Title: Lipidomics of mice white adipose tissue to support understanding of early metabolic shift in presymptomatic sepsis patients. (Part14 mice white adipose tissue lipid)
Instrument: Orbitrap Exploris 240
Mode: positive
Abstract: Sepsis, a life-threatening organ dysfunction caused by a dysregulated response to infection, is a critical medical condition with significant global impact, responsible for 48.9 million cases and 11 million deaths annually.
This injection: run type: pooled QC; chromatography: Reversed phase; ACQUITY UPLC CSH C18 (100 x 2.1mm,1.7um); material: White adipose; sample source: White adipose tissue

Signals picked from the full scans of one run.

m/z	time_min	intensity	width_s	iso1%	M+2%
655.195	6.57	4.8e6	8	67	48
760.274	6.57	3.2e6	10	51	-
769.140	6.57	2.2e6	8	-	-
221.085	6.57	7.9e5	6	-	-
400.985	6.57	7.5e5	7	-	-
729.230	6.58	8.7e6	6	-	-
746.259	6.58	7.6e6	13	-	-
703.149	6.58	3.3e6	6	-	-
704.147	6.58	2.8e6	6	-	-
727.235	6.58	2.3e6	6	-	-
770.141	6.58	1.8e6	7	-	-
748.259	6.58	1.7e6	12	41	-
833.588	6.58	1.2e6	12	-	-
227.449	6.58	7.1e5	8	-	-
719.228	6.58	6.8e5	8	-	-
489.056	6.58	6.8e5	6	-	-
525.095	6.58	6.4e5	4	-	-
612.164	6.59	2.9e6	8	53	51
771.139	6.59	1.4e6	6	-	-
791.121	6.59	8.2e5	8	-	-
418.995	6.61	8.1e5	7	-	-
711.203	6.61	6.4e5	3	-	-
759.277	6.62	3.7e6	10	-	-
832.584	6.62	1.6e6	13	-	-
711.166	6.62	1.5e6	11	31	-
718.229	6.62	1.3e6	10	-	-
747.260	6.63	4.2e6	12	-	-
917.198	6.64	1.7e6	23	-	-
629.195	6.64	1.5e6	85	-	-
659.491	6.65	7.7e5	6	64	-
762.178	6.66	8.1e5	20	73	-
759.592	6.67	4.7e6	5	54	15
742.563	6.67	1.8e6	4	35	-
794.570	6.67	1.1e6	15	-	-
636.520	6.67	6.5e5	7	-	-
570.547	6.68	2.3e6	5	37	-
900.801	6.68	8.8e5	4	-	-
898.786	6.68	7.1e5	3	-	-
875.788	6.68	6.5e5	5	-	-
892.301	6.69	1.5e6	8	80	63
881.283	6.69	1.2e6	10	48	23
746.512	6.70	5.0e6	7	45	14
688.527	6.70	1.8e6	11	45	-
776.559	6.70	1.8e6	6	52	16
764.560	6.70	1.7e6	16	48	-
706.538	6.70	1.1e6	6	39	-
730.537	6.70	8.9e5	12	43	-
778.533	6.70	6.9e5	9	-	-
690.543	6.71	7.6e6	7	41	10
369.352	6.71	4.2e6	8	30	-
987.216	6.71	3.1e6	7	81	49
972.165	6.71	1.5e6	7	73	66
736.585	6.71	9.2e5	7	49	-
766.574	6.72	4.3e6	7	50	12
986.216	6.72	3.0e6	7	-	-
371.264	6.74	8.1e5	4	33	-
874.785	6.74	8.1e5	3	-	-
904.591	6.74	8.0e5	6	56	-
722.512	6.74	7.4e5	7	-	-
1000.268	6.75	6.6e6	7	91	87
630.193	6.75	9.6e5	84	-	-
1063.215	6.75	8.8e5	10	91	55
494.457	6.75	7.1e5	6	34	-
902.815	6.75	6.9e5	8	43	-
718.479	6.76	6.2e5	7	-	-
725.557	6.77	2.6e6	7	-	-
750.565	6.77	1.2e6	7	56	-
1056.331	6.77	7.0e5	6	90	98
877.161	6.77	6.6e5	9	-	-
879.163	6.77	6.2e5	8	-	-
716.558	6.78	1.7e6	23	48	-
919.148	6.80	1.1e6	14	-	-
580.192	6.80	1.1e6	6	46	30
726.561	6.80	1.0e6	8	-	-
520.225	6.81	4.0e6	7	47	26
801.162	6.81	2.5e6	7	70	65
892.256	6.81	2.5e6	7	91	69
894.192	6.81	1.6e6	7	89	50
878.244	6.81	1.6e6	6	86	59
841.154	6.81	1.0e6	6	-	-
842.153	6.81	9.2e5	6	-	-
864.230	6.82	4.0e6	7	80	66
594.473	6.82	1.2e6	8	36	-
857.129	6.82	1.1e6	6	69	67
928.592	6.82	9.8e5	8	-	-
843.152	6.82	8.0e5	7	58	27
714.543	6.83	3.5e6	22	40	-
893.191	6.83	1.7e6	7	-	-
694.599	6.83	6.2e5	7	50	-
628.194	6.84	2.2e6	84	-	-
638.536	6.84	9.5e5	7	46	-
933.126	6.85	1.6e6	13	94	-
828.552	6.85	1.3e6	7	50	20
936.124	6.85	7.1e5	14	-	-
920.150	6.85	6.5e5	12	53	-
918.146	6.87	1.1e6	13	-	-
917.149	6.87	1.0e6	14	-	-
900.800	6.87	7.2e5	3	-	-
940.228	6.88	6.6e6	14	88	73
740.522	6.88	2.4e6	8	52	18
968.259	6.89	6.4e6	13	94	84
954.244	6.89	2.9e6	13	86	79
910.218	6.90	6.2e6	17	83	-
935.125	6.90	1.3e6	13	-	-
812.323	6.93	3.3e6	7	66	47
770.570	6.93	8.5e5	12	56	17
1192.168	6.94	6.7e5	7	101	98
706.539	6.96	7.8e6	9	43	13
1164.137	6.96	2.8e6	7	108	108
1220.200	6.96	9.7e5	7	109	106
864.271	6.96	7.1e5	6	74	66
951.179	6.97	6.3e5	15	92	79
760.201	6.98	6.5e6	7	75	59
788.233	7.00	1.1e6	7	73	57
938.254	7.01	1.0e6	16	80	-
1000.268	7.03	3.3e6	9	92	87
1042.278	7.03	2.0e6	12	101	92
966.280	7.03	1.1e6	7	85	-
875.180	7.03	9.6e5	8	86	76
986.216	7.04	6.6e6	13	91	85
1014.247	7.04	1.2e6	14	93	81
738.647	7.05	6.4e6	9	44	11
1074.287	7.05	1.7e6	14	99	98
832.585	7.06	7.1e6	14	54	17
744.553	7.08	2.8e6	10	48	15
620.489	7.08	1.2e6	7	41	14
592.494	7.08	9.9e5	7	41	-
580.192	7.09	8.8e5	7	55	30
702.543	7.09	7.9e5	10	-	-
686.219	7.11	7.7e6	8	66	52
893.303	7.11	9.0e5	20	78	-
224.128	7.12	9.5e5	59	-	-
804.265	7.13	6.5e5	12	81	-
836.544	7.14	4.1e6	9	56	20
748.185	7.14	1.2e6	10	42	25
1060.232	7.14	9.9e5	8	98	-
729.589	7.14	9.5e5	5	47	-
898.164	7.15	7.3e5	7	-	-
714.508	7.15	6.5e5	5	34	-
1062.229	7.16	1.1e6	8	69	-
673.500	7.16	7.1e5	7	-	-
972.180	7.17	7.2e5	8	-	-
747.188	7.18	2.1e6	9	-	-
341.018	7.18	8.6e5	7	-	-
970.186	7.18	8.0e5	6	-	-
750.214	7.18	6.7e5	3	-	-
759.278	7.19	1.5e6	8	-	-
722.512	7.19	1.3e6	9	-	-
729.235	7.19	1.3e6	6	-	-
268.979	7.19	1.2e6	8	-	-
840.194	7.19	1.1e6	10	-	-
765.192	7.20	4.3e6	9	71	54
445.120	7.20	3.6e6	7	35	-
299.062	7.20	3.0e6	7	-	-
203.086	7.20	2.8e6	8	-	-
771.274	7.20	2.6e6	8	-	-
652.148	7.20	1.8e6	6	-	-
225.043	7.20	1.0e6	8	-	-
770.277	7.20	8.6e5	8	-	-
308.026	7.20	7.8e5	5	-	-
795.275	7.20	6.9e5	5	-	-
429.089	7.22	6.4e6	7	33	30
745.191	7.22	5.6e6	7	-	-
355.070	7.22	5.3e6	7	32	13
746.190	7.22	5.2e6	9	-	-
359.029	7.22	3.9e6	7	33	25
793.244	7.22	2.4e6	7	76	-
730.242	7.22	1.6e6	5	33	-
519.138	7.22	1.5e6	5	-	-
760.271	7.22	1.4e6	6	-	-
285.010	7.22	1.2e6	8	-	-
684.204	7.22	1.2e6	7	-	-
749.216	7.22	1.0e6	8	-	-
520.140	7.22	9.1e5	3	-	-
751.213	7.22	7.7e5	9	-	-
836.199	7.23	4.5e6	12	-	-
839.197	7.23	1.6e6	12	-	-
755.537	7.23	1.3e6	10	-	-
752.561	7.23	9.8e5	7	-	-
651.146	7.24	2.2e6	7	-	-
758.277	7.24	2.1e6	7	-	-
785.284	7.24	1.8e6	9	-	-
968.262	7.24	1.8e6	8	-	-
297.083	7.24	1.2e6	12	-	-
892.260	7.24	1.1e6	5	-	-
816.263	7.25	2.2e6	7	71	-
734.513	7.25	1.6e6	6	40	-
837.199	7.26	3.5e6	13	83	-
913.203	7.26	1.9e6	12	-	-
818.278	7.26	1.5e6	31	-	-
893.259	7.26	1.2e6	3	-	-
864.231	7.26	1.1e6	10	-	-
941.232	7.26	8.7e5	10	-	-
966.279	7.26	6.4e5	7	93	-
754.534	7.27	2.6e6	12	-	-
970.260	7.27	1.5e6	6	41	-
865.233	7.27	1.0e6	7	68	-
954.243	7.27	6.3e5	5	-	-
816.215	7.28	7.7e5	8	78	-
820.170	7.28	7.7e5	14	-	-
